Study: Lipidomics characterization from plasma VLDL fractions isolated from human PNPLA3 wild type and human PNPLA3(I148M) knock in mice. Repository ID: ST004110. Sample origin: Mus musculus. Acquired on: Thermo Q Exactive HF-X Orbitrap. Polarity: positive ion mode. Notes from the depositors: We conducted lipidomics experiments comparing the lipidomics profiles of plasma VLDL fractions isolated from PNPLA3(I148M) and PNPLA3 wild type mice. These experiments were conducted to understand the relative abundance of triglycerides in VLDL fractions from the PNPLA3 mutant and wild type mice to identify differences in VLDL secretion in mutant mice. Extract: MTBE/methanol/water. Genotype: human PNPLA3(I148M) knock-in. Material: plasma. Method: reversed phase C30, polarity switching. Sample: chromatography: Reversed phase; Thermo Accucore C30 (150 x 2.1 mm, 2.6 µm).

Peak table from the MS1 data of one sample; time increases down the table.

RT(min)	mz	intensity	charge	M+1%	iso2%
22.13	295.2128	1.8e5	-	-	-
22.13	718.7275	1.6e5	-	-	-
22.13	453.3982	1.5e5	-	-	-
22.13	444.1865	1.5e5	-	-	-
22.13	215.1391	1.5e5	-	-	-
22.14	299.1098	4.2e5	-	-	-
22.14	227.1002	3.6e5	-	-	-
22.14	751.6332	1.9e5	-	-	-
22.14	735.6378	1.4e5	-	-	-
22.15	207.0853	3.2e5	-	-	-
22.15	791.6898	2.2e5	-	-	-
22.15	263.0815	2.0e5	-	-	-
22.15	669.6289	2.0e5	-	-	-
22.15	1071.9400	1.8e5	-	-	-
22.15	337.2342	1.8e5	-	-	-
22.15	646.6694	1.6e5	-	-	-
22.15	982.8766	1.6e5	-	-	-
22.15	647.6278	1.6e5	-	-	-
22.15	204.1240	1.4e5	-	-	-
22.15	211.1442	1.3e5	-	-	-
22.17	857.7580	3.8e5	1	68	54
22.17	964.9114	2.8e5	-	-	-
22.17	409.1983	2.3e5	-	-	-
22.17	701.7291	1.9e5	-	-	-
22.17	499.4039	1.5e5	-	-	-
22.17	294.9389	1.5e5	-	-	-
22.17	222.1348	1.2e5	-	-	-
22.18	739.5737	3.1e5	-	-	-
22.18	923.8395	3.1e5	-	-	-
22.20	390.2979	2.7e5	-	-	-
22.20	309.1533	2.1e5	-	-	-
22.21	425.2872	1.9e5	-	-	-
22.21	571.4616	1.6e5	-	-	-
22.21	757.6935	1.6e5	-	-	-
22.21	354.2851	1.5e5	-	-	-
22.21	255.2179	1.3e5	-	-	-
22.23	766.7179	2.4e5	-	-	-
22.23	301.1262	1.8e5	-	-	-
22.23	243.1704	1.6e5	-	-	-
22.23	216.1594	1.5e5	-	-	-
22.23	279.1576	1.5e5	-	-	-
22.24	739.7042	2.0e5	-	-	-
22.24	466.3765	1.7e5	-	-	-
22.26	245.1361	2.0e5	-	-	-
22.26	369.2976	1.9e5	-	-	-
22.26	619.5963	1.6e5	-	-	-
22.26	339.1776	1.5e5	-	-	-
22.26	254.1610	1.2e5	-	-	-
22.27	1007.8644	3.6e5	-	-	-
22.27	645.6660	3.3e5	-	-	-
22.27	875.7553	2.3e5	-	-	-
22.27	668.6181	2.1e5	-	-	-
22.27	686.4400	1.7e5	-	-	-
22.27	251.1254	1.6e5	-	-	-
22.27	600.4683	1.3e5	-	-	-
22.27	1100.0938	1.3e5	-	-	-
22.29	886.8239	2.1e5	-	-	-
22.29	729.7601	1.7e5	-	-	-
22.29	204.1240	1.7e5	-	-	-
22.29	723.5178	1.4e5	-	-	-
22.29	329.1570	1.3e5	-	-	-
22.29	215.1390	1.3e5	-	-	-
22.29	294.2278	1.3e5	-	-	-
22.30	726.6114	2.6e5	-	-	-
22.30	406.2930	2.5e5	-	-	-
22.30	739.5999	2.2e5	-	-	-
22.30	291.2538	1.8e5	-	-	-
22.30	325.1984	1.6e5	-	-	-
22.30	240.1453	1.4e5	-	-	-
22.30	222.1714	1.4e5	-	-	-
22.30	271.1766	1.4e5	-	-	-
22.30	230.1752	1.3e5	-	-	-
22.30	801.8184	1.2e5	-	-	-
22.32	243.0194	1.5e5	-	-	-
22.32	496.3851	1.4e5	-	-	-
22.32	335.9783	1.4e5	-	-	-
22.33	944.8649	3.8e5	1	75	-
22.33	265.1269	2.3e5	-	-	-
22.33	249.1561	1.9e5	-	-	-
22.33	210.0851	1.8e5	-	-	-
22.33	674.6202	1.5e5	-	-	-
22.33	414.2698	1.4e5	-	-	-
22.34	591.5658	1.8e5	-	-	-
22.34	241.0696	1.6e5	-	-	-
22.36	294.9389	1.9e5	-	-	-
22.38	343.2457	1.3e5	-	-	-
22.39	443.1831	3.9e5	-	-	-
22.39	244.1656	3.4e5	-	-	-
22.39	673.6973	2.9e5	-	-	-
22.39	287.1465	2.6e5	-	-	-
22.39	994.0722	2.3e5	-	-	-
22.39	407.3349	2.0e5	-	-	-
22.39	773.7867	1.9e5	-	-	-
22.39	384.3474	1.7e5	-	-	-
22.39	735.6383	1.5e5	-	-	-
22.39	440.3140	1.5e5	-	-	-
22.39	381.3405	1.5e5	-	-	-
22.39	272.1857	1.4e5	-	-	-
22.40	810.7916	3.0e5	-	-	-
22.40	214.1802	1.6e5	-	-	-
22.40	547.2891	1.6e5	-	-	-
22.40	829.8494	1.4e5	-	-	-
22.40	589.6040	1.3e5	-	-	-
22.40	293.1970	1.3e5	-	-	-
22.42	248.1354	2.4e5	-	-	-
22.42	524.3672	1.3e5	-	-	-
22.44	867.7787	1.9e5	-	-	-
22.45	444.3238	2.4e5	-	-	-
22.45	1003.9023	2.3e5	-	-	-
22.45	295.1512	2.0e5	-	-	-
22.45	740.5785	1.8e5	-	-	-
22.45	295.2492	1.7e5	-	-	-
22.45	238.1915	1.3e5	-	-	-
22.45	309.1533	1.3e5	-	-	-
22.47	785.6891	3.3e5	-	-	-
22.47	705.5910	2.5e5	-	-	-
22.47	701.7291	2.3e5	-	-	-
22.47	244.1405	1.7e5	-	-	-
22.47	277.2020	1.6e5	-	-	-
22.47	311.1827	1.6e5	-	-	-
22.47	240.1807	1.2e5	-	-	-
22.48	759.6735	4.2e5	-	-	-
22.48	729.6571	3.8e5	-	-	-
22.48	964.8673	3.8e5	1	65	-
22.48	409.3121	3.8e5	-	-	-
22.48	437.1935	2.6e5	-	-	-
22.48	814.7151	2.4e5	-	-	-
22.48	740.7020	1.8e5	-	-	-
22.48	457.2772	1.8e5	-	-	-
22.48	255.1450	1.7e5	-	-	-
22.48	571.4614	1.7e5	-	-	-
22.48	261.1962	1.4e5	-	-	-
22.48	440.3139	1.4e5	-	-	-
22.48	320.1465	1.2e5	-	-	-
22.49	350.2664	4.2e5	-	-	-
22.49	211.1441	1.6e5	-	-	-
22.49	385.2927	1.5e5	-	-	-
22.49	1100.0937	1.5e5	-	-	-
22.51	911.8063	2.6e5	-	-	-
22.51	956.8656	1.8e5	-	-	-
22.51	220.1057	1.7e5	-	-	-
22.53	765.7199	2.5e5	-	-	-
22.53	977.8854	2.5e5	-	-	-
22.53	272.9697	2.5e5	-	-	-
22.53	745.7553	2.1e5	-	-	-
22.53	591.5653	1.8e5	-	-	-
22.53	335.9781	1.8e5	-	-	-
22.53	259.1517	1.7e5	-	-	-
22.53	320.2558	1.7e5	-	-	-
22.53	419.3149	1.6e5	-	-	-
22.53	310.1119	1.5e5	-	-	-
22.53	329.1569	1.5e5	-	-	-
22.53	313.1984	1.5e5	-	-	-
22.53	509.4749	1.5e5	-	-	-
22.53	263.1114	1.5e5	-	-	-
22.53	271.1764	1.4e5	-	-	-
22.54	551.2409	2.7e5	-	-	-
22.54	1072.0628	2.0e5	-	-	-
22.54	518.2600	2.0e5	-	-	-
22.54	278.1601	1.7e5	-	-	-
22.54	216.1595	1.6e5	-	-	-
22.54	221.1758	1.5e5	-	-	-
22.54	535.5027	1.4e5	-	-	-
22.55	213.1097	3.9e5	-	-	-
22.55	787.6882	1.9e5	-	-	-
22.55	966.0405	1.9e5	-	-	-
22.55	243.1566	1.7e5	-	-	-
22.55	207.1493	1.5e5	-	-	-
22.55	229.1048	1.4e5	-	-	-
22.55	311.2078	1.4e5	-	-	-
22.55	830.7098	1.4e5	-	-	-
22.57	743.6778	2.2e5	-	-	-
22.57	769.6931	1.9e5	-	-	-
22.57	365.1923	1.5e5	-	-	-
22.57	302.2336	1.4e5	-	-	-
22.58	937.0054	1.9e5	-	-	-
22.58	332.1490	1.5e5	-	-	-
22.60	221.1013	1.9e5	-	-	-
22.60	229.1913	1.6e5	-	-	-
22.60	524.3677	1.3e5	-	-	-
22.60	365.1551	1.2e5	-	-	-
22.62	378.3211	1.7e5	-	-	-
22.62	327.1779	1.4e5	-	-	-
22.62	522.5086	1.4e5	-	-	-
22.63	231.1201	2.2e5	-	-	-
22.63	360.3238	1.6e5	-	-	-
22.63	775.6966	1.2e5	-	-	-
22.64	341.2298	1.5e5	-	-	-
22.64	241.0696	1.4e5	-	-	-
22.66	946.8814	2.3e5	-	-	-
22.66	577.5132	1.7e5	-	-	-
22.66	305.1574	1.4e5	-	-	-
22.66	218.1081	1.4e5	-	-	-
22.66	323.1826	1.4e5	-	-	-
22.67	341.1569	2.1e5	-	-	-
22.67	343.2456	1.9e5	-	-	-
22.67	466.3764	1.6e5	-	-	-
22.67	329.1571	1.5e5	-	-	-
22.67	496.3849	1.5e5	-	-	-
22.67	281.2336	1.5e5	-	-	-
